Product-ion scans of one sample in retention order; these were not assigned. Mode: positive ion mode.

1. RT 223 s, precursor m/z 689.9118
80.0537:18 87.0423:15 89.0603:62 102.0693:17 124.0828:14 131.0689:9 133.0857:69 144.0818:21 155.0999:8 166.0918:16 177.1115:52 199.1303:10 221.1398:34 232.1258:7 253.1711:7 317.7010:9 670.4175:9 678.9210:34 679.4238:36 679.9224:9 681.3980:33 681.9026:23 682.3796:8 687.4344:89 687.9381:74 689.9125:100

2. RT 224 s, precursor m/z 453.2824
80.0558:7 89.0595:100 90.0635:7 102.0671:19 103.0403:8 121.0369:7 124.0826:27 131.0676:13 133.0067:5 133.0871:34 151.0990:7 155.0980:25 177.1127:66 178.1142:5 187.0936:6 199.1225:9 210.1193:12 215.1079:6 219.1219:7 221.1395:16 239.0198:6 243.1551:23 265.8024:6 358.4081:7 405.2194:8 433.3540:7 450.3585:6 451.2779:6

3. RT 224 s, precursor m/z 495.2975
396.3267:57 397.3298:14 414.3378:100 415.3402:29 416.3466:5 495.2976:29

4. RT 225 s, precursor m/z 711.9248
89.0586:36 124.0828:19 133.0867:54 144.0782:15 146.0931:9 166.0928:8 177.1142:33 188.1046:9 193.0516:7 221.1395:10 237.0050:8 237.0713:7 243.1490:15 265.1715:7 297.1600:6 340.2264:6 353.2095:12 525.2916:10 655.3441:7 700.9424:27 701.4290:22 701.9495:14 703.4095:38 703.9172:15 704.4274:6 709.4500:84 709.9500:53 711.9244:100

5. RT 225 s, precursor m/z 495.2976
396.3262:59 397.3298:17 414.3372:100 415.3408:28 416.3423:6 495.2976:27

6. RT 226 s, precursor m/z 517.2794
102.0681:6 115.0766:7 121.1036:3 123.0861:4 133.0842:15 152.0612:4 177.1128:5 189.0815:3 295.2197:3 298.1669:4 311.2708:4 381.1906:3 382.3073:4 389.0870:4 396.1913:3 396.3275:73 397.3291:22 398.3233:6 418.3082:3 496.6036:10 496.9321:12 502.2742:4 503.2980:4 503.9326:3 504.2643:5 514.2648:8 515.2707:5 517.2817:100

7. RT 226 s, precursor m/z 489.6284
80.0545:14 87.0437:6 89.0609:74 90.0623:5 102.0665:16 117.0906:5 124.0805:13 133.0858:100 144.0793:4 146.0986:8 155.0991:15 164.1056:4 166.0914:8 168.1084:8 177.1127:38 178.1129:6 188.1006:8 199.1242:15 210.1176:6 221.1383:19 232.1324:8 243.1601:4 265.1613:5 276.1574:6 394.3089:6 395.3225:5 396.3236:16 414.3362:32

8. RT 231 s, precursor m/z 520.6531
80.0537:22 87.0464:8 89.0595:76 102.0677:29 103.0381:5 107.0696:4 111.0730:10 124.0815:21 133.0857:100 134.0899:7 146.0941:33 155.0115:5 155.0980:37 164.1055:10 166.0892:11 168.1078:14 177.1124:50 199.1246:15 208.1339:6 221.1374:24 241.1338:4 243.1518:4 249.1140:7 265.1637:10 276.1593:4 278.1599:4 283.1748:4

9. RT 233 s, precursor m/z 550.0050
80.0545:8 87.0428:20 89.0585:86 102.0692:14 107.0673:7 113.0591:8 124.0803:21 131.0696:14 133.0855:100 134.0859:15 146.0935:20 155.0991:36 164.1071:12 168.1068:28 175.0998:13 177.1118:48 186.1198:12 199.1258:28 200.1229:6 208.1326:10 221.1399:41 234.1501:8 243.1544:12 265.1605:16 287.1775:11 353.2116:7 437.2271:9 548.3254:9

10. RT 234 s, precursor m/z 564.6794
80.0533:12 89.0594:80 90.0629:8 102.0680:31 111.0738:7 117.0936:13 124.0810:22 131.0691:14 133.0854:100 134.0912:6 144.0770:8 146.0942:10 155.0993:45 166.0907:8 168.1096:16 173.0831:7 177.1115:74 178.1141:7 199.1252:15 219.1175:8 221.1399:26 232.1276:7 239.1535:6 243.1546:17 254.1432:8 265.1617:11 276.1541:10 309.1950:6

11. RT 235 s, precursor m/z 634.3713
80.0512:8 89.0577:12 132.9281:8 140.0633:8 180.0844:8 182.0983:9 221.1397:8 246.1102:16 284.1482:10 306.1536:11 412.2836:12 415.2776:8 417.1971:10 428.3031:7 430.2984:11 487.2465:7 488.3240:8 494.2956:8 547.3348:14 576.9208:6 614.6769:8 615.9983:8 617.3669:8 620.4401:8 628.8816:7 629.3923:8 631.3495:8 634.3692:100

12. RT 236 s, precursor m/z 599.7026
87.0418:10 89.0597:89 124.0811:20 131.0686:9 133.0853:100 155.1008:7 159.1090:8 166.0858:12 177.1127:62 188.1064:12 199.0903:7 199.1238:8 210.1237:19 221.1355:16 228.1383:7 232.1311:21 243.1527:15 254.1424:19 265.1664:19 283.1740:14 285.8471:10 307.8747:7 309.1933:10 523.2706:8 537.2668:10 591.0334:8 592.0211:8 594.0133:8

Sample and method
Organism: Homo sapiens
MS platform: maXis impact HD
Preparation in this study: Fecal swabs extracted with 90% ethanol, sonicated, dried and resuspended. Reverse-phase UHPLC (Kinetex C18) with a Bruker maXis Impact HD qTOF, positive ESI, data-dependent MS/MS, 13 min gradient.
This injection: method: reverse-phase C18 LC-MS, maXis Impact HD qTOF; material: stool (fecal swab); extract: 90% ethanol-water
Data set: American Gut Phase 1 - Metabolomics
Tags: human, stool, fecal, metabolome
MassIVE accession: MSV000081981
